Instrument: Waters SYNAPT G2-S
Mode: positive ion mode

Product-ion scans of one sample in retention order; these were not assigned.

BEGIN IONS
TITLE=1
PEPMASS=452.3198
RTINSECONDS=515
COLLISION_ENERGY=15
155.071 68
200.860 68
240.974 54
315.130 70
321.104 78
353.201 90
377.174 88
385.174 68
391.189 56
413.265 100
END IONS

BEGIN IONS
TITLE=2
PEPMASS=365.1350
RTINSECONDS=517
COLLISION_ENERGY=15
101.915 3
105.032 3
114.984 3
131.874 3
154.991 4
185.887 5
217.202 3
258.201 5
324.212 3
365.136 100
END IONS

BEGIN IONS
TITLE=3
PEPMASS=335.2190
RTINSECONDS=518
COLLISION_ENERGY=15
156.991 38
160.986 35
178.117 70
183.082 53
204.892 35
249.135 38
277.861 54
289.687 96
291.156 37
335.218 100
END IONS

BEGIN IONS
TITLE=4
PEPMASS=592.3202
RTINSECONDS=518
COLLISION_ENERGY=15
193.849 68
288.809 54
405.808 63
449.749 41
458.842 64
509.787 58
543.851 49
560.142 44
577.814 59
592.320 100
END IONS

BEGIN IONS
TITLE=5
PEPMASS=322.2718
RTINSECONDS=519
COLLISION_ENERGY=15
110.097 53
123.117 100
166.081 71
186.220 55
192.939 90
219.078 65
282.309 68
304.857 48
322.269 65
END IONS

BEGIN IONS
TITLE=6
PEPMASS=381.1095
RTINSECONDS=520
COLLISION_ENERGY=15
106.018 100
168.102 76
216.844 66
243.017 80
283.923 70
288.698 53
291.085 70
296.167 54
323.107 55
374.217 73
END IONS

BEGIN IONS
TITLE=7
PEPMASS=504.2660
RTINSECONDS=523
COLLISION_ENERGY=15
111.972 67
118.996 52
193.094 40
243.125 100
261.188 43
328.791 41
341.205 41
345.039 45
369.200 45
380.326 50
END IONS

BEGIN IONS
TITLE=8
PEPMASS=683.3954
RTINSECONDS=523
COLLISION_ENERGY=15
402.439 83
437.185 32
480.769 34
506.016 31
608.838 32
624.689 33
641.064 34
662.671 32
683.389 100
683.403 39
END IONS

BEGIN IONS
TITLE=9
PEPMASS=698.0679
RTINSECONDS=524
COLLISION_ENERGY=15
207.994 48
226.131 61
338.731 63
345.238 50
390.916 63
479.208 100
585.981 93
644.700 100
654.380 72
662.910 48
END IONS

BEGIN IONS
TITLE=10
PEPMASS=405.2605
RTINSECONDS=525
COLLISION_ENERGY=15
293.134 2
293.144 1
343.221 1
400.991 1
405.260 100
END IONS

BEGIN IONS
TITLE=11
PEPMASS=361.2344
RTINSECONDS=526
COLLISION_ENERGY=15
139.126 13
150.116 14
153.904 17
155.067 17
164.928 19
188.138 15
257.143 15
264.879 19
344.181 14
361.234 100
END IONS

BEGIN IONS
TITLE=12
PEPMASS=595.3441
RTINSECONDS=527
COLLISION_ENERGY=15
133.087 4
166.075 4
184.078 5
190.925 5
331.129 4
331.165 4
474.750 5
516.722 4
552.993 4
595.347 100
END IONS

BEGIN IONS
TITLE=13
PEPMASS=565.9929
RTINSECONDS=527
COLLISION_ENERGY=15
326.376 2
363.987 3
399.026 2
486.263 3
502.575 3
536.975 2
543.274 4
546.981 3
554.250 2
565.996 100
END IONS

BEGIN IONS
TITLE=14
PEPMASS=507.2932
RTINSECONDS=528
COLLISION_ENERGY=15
129.928 3
306.209 3
382.310 3
385.696 3
425.202 3
427.339 2
445.994 3
463.254 4
496.562 3
507.292 100
END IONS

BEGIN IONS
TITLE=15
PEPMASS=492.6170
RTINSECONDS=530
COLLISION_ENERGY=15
159.958 68
257.136 53
270.238 61
315.863 58
331.174 55
377.927 100
427.227 66
428.989 53
473.650 95
475.990 55
END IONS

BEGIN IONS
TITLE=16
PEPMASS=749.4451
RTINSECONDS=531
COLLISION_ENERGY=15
338.150 2
422.315 4
650.626 2
683.395 3
692.389 2
706.394 3
709.835 2
716.915 4
735.051 3
749.445 100
END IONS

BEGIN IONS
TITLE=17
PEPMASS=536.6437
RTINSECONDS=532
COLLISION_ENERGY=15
126.973 11
242.848 12
389.217 11
407.243 11
417.292 12
451.211 16
507.798 25
528.300 14
529.289 14
536.639 100
END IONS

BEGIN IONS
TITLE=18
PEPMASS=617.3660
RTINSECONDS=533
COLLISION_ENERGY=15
187.107 2
243.122 2
289.104 2
347.341 1
368.316 2
460.249 2
574.305 2
581.313 4
585.329 2
617.367 100
END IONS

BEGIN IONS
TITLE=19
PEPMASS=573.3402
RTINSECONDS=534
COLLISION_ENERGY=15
159.839 1
171.063 1
213.109 1
271.155 2
353.181 1
405.210 1
501.871 1
530.798 1
531.733 1
573.339 100
END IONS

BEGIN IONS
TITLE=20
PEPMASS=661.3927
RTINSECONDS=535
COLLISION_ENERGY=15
202.865 4
477.077 5
502.823 4
508.972 3
522.664 4
548.815 4
643.258 4
653.271 4
661.383 34
661.398 100
END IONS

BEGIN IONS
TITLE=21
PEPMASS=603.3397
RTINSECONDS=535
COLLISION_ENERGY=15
162.041 23
163.110 27
169.082 26
339.188 40
367.827 18
388.276 20
439.210 22
542.302 27
585.336 28
603.344 100
END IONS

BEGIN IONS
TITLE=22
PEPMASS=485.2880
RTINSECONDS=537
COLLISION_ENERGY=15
245.858 3
274.273 4
321.265 3
347.288 5
388.888 4
397.016 5
440.335 4
471.040 4
479.965 4
485.287 100
END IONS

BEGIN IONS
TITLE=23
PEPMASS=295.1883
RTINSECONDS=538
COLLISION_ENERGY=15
149.132 63
150.966 76
172.084 80
192.874 80
210.101 77
215.888 86
215.893 62
217.196 63
237.103 100
239.205 70
END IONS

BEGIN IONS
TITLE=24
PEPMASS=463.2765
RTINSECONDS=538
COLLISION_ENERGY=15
271.151 3
322.288 3
364.197 3
368.665 3
385.179 5
393.319 3
404.309 3
411.493 5
435.222 5
463.276 100
END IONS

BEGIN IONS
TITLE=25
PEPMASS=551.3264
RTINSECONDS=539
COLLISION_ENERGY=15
128.957 13
227.126 26
227.202 23
305.136 10
315.883 11
378.802 12
451.971 10
512.403 8
533.422 9
551.328 100
END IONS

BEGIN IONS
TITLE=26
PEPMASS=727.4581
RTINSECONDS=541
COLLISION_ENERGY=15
171.062 1
258.793 1
426.681 1
449.090 1
482.735 1
565.297 1
641.347 3
641.360 1
642.343 1
727.458 100
END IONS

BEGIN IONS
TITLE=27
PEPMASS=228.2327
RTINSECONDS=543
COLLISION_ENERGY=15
120.081 28
143.072 58
148.088 34
149.083 26
160.104 31
167.071 26
188.118 35
201.009 42
228.230 100
228.236 56
END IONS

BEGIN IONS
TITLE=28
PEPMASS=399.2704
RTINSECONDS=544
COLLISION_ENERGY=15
127.116 47
162.992 30
168.077 32
191.107 33
224.996 46
260.114 32
279.939 42
283.260 100
314.756 33
343.233 36
END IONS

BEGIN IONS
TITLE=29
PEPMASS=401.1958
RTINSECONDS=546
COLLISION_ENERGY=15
134.099 60
151.036 44
200.864 76
283.261 73
284.268 40
311.851 44
319.165 58
345.237 100
359.164 44
372.940 60
END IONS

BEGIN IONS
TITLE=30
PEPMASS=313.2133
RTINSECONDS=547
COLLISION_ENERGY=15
100.957 27
125.151 51
145.968 34
155.063 51
171.037 32
185.888 32
214.119 29
217.123 27
280.242 38
313.209 100
END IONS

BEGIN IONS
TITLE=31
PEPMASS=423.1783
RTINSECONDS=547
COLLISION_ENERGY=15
112.961 43
215.031 45
269.749 62
275.063 99
281.136 100
310.721 41
324.320 41
329.199 51
366.190 64
366.197 40
END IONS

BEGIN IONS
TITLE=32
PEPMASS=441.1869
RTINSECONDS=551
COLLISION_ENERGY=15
162.126 66
186.969 77
199.153 74
260.825 60
283.030 60
292.906 69
300.183 83
351.986 74
372.194 69
430.441 100
END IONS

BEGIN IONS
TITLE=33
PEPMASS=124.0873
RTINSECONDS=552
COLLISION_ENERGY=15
113.047 88
124.086 100
END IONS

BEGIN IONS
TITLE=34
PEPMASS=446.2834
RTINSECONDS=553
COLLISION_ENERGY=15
107.969 13
113.976 8
166.009 9
175.166 9
183.915 8
184.889 21
288.011 11
400.127 9
420.662 10
446.284 100
END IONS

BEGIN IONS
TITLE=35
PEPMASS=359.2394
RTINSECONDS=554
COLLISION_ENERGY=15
119.089 17
186.088 8
222.907 7
238.114 12
250.873 7
317.040 7
317.211 6
323.014 7
340.359 6
359.242 100
END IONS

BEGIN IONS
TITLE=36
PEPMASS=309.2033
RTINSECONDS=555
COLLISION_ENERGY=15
109.063 69
156.986 88
157.066 69
181.057 72
181.087 84
194.091 65
223.103 66
250.772 62
255.208 100
279.144 62
END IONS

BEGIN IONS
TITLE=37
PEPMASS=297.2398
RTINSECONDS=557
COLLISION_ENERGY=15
128.956 13
133.825 21
152.992 15
165.818 19
184.085 20
186.103 17
192.814 22
251.879 19
272.298 20
297.240 100
END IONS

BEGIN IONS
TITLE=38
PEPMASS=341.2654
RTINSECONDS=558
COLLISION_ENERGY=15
130.171 10
141.070 10
212.150 12
236.292 11
255.132 10
268.301 12
286.208 9
297.120 18
313.134 10
341.267 100
END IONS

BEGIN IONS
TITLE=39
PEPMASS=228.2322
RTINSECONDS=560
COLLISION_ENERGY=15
106.064 54
125.106 100
144.084 43
145.076 43
146.086 92
151.045 72
160.115 56
181.085 48
214.136 84
228.230 62
END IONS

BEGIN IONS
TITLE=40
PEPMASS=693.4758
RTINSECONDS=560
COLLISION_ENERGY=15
158.017 17
301.025 19
415.098 19
468.707 20
481.297 24
481.879 17
560.113 20
596.781 23
630.687 22
693.469 100
END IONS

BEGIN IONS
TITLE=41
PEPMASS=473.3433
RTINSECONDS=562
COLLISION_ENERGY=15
473.343 100
END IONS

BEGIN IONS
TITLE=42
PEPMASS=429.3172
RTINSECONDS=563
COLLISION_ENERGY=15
429.317 100
END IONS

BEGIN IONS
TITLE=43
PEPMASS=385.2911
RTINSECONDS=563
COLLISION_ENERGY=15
184.890 2
207.036 1
211.150 1
236.148 1
241.095 1
285.298 1
288.145 1
326.375 1
366.050 1
385.292 100
END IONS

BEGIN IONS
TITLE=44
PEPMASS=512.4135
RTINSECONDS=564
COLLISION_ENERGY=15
112.896 100
174.937 84
200.860 77
240.921 87
242.932 100
285.854 94
310.949 77
325.147 97
380.892 97
443.297 77
END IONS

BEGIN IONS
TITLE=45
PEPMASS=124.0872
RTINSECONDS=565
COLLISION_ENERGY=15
101.996 37
107.034 53
108.851 26
109.009 33
109.143 47
110.901 100
112.094 26
113.083 30
113.935 40
121.030 33
END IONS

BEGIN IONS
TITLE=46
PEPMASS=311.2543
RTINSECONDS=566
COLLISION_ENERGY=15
115.055 53
129.911 53
135.119 58
142.078 53
151.997 58
161.097 100
186.912 74
200.865 51
230.032 56
252.296 60
END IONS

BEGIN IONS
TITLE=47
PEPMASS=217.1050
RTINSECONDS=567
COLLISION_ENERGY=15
115.052 80
120.082 56
131.074 51
135.928 73
136.021 69
147.066 76
159.080 67
178.059 58
189.064 58
217.106 100
END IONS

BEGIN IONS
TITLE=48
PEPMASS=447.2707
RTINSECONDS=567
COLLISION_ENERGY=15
112.896 24
174.934 23
184.890 39
199.058 27
200.863 36
244.848 22
246.853 21
375.942 23
423.502 18
447.273 100
END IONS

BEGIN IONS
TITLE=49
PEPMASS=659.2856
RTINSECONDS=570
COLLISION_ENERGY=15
108.048 46
197.879 44
209.148 54
363.675 46
458.475 56
520.622 56
556.151 46
609.840 51
651.739 51
659.292 100
END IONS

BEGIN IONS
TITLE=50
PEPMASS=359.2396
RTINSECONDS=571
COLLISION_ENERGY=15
112.961 4
121.099 4
175.800 4
197.062 4
200.866 3
215.069 3
277.166 3
301.080 7
337.203 3
359.240 100
END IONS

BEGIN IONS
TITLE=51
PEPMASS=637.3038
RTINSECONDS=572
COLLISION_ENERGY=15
147.117 37
249.001 60
283.263 100
330.664 41
414.061 47
469.115 47
508.198 48
525.173 46
582.241 71
637.300 54
END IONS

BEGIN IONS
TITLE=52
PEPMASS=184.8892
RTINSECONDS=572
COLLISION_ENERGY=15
102.952 33
116.106 38
132.080 67
135.978 38
141.058 29
146.098 100
156.079 40
156.084 51
160.910 33
162.099 27
END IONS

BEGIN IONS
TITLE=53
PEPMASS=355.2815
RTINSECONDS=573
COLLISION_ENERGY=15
103.090 3
123.046 2
139.846 3
266.268 3
273.857 2
290.159 2
292.916 3
326.711 3
329.378 2
355.282 100
END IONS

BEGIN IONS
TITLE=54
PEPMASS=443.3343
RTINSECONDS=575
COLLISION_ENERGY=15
116.072 3
172.923 4
184.889 4
200.866 4
286.741 3
292.977 6
315.183 2
345.261 3
381.170 3
443.334 100
END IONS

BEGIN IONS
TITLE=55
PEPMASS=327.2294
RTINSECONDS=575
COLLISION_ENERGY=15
168.044 35
184.116 63
187.226 31
191.095 42
198.069 35
215.134 35
226.219 39
243.998 100
268.261 78
313.032 31
END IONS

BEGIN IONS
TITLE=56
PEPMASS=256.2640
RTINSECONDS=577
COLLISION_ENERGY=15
107.035 10
119.875 8
174.106 11
187.879 9
198.138 9
203.090 16
230.112 8
236.821 11
241.003 8
256.265 100
END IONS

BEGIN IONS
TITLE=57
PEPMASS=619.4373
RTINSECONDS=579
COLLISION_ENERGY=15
144.929 35
224.866 37
264.929 26
278.741 38
341.195 26
359.185 28
447.292 48
475.924 28
559.470 30
619.440 100
END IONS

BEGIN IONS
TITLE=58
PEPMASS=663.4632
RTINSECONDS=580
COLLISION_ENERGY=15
122.926 81
177.077 54
242.926 61
401.153 60
409.944 58
413.030 68
453.808 64
477.757 57
495.268 100
497.314 54
END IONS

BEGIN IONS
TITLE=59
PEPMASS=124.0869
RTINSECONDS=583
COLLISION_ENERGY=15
124.096 100
END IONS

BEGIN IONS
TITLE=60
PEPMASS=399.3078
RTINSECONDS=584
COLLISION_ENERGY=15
176.052 22
194.965 18
224.930 29
251.920 56
261.795 16
283.260 64
284.265 33
316.188 19
326.166 42
399.305 100
END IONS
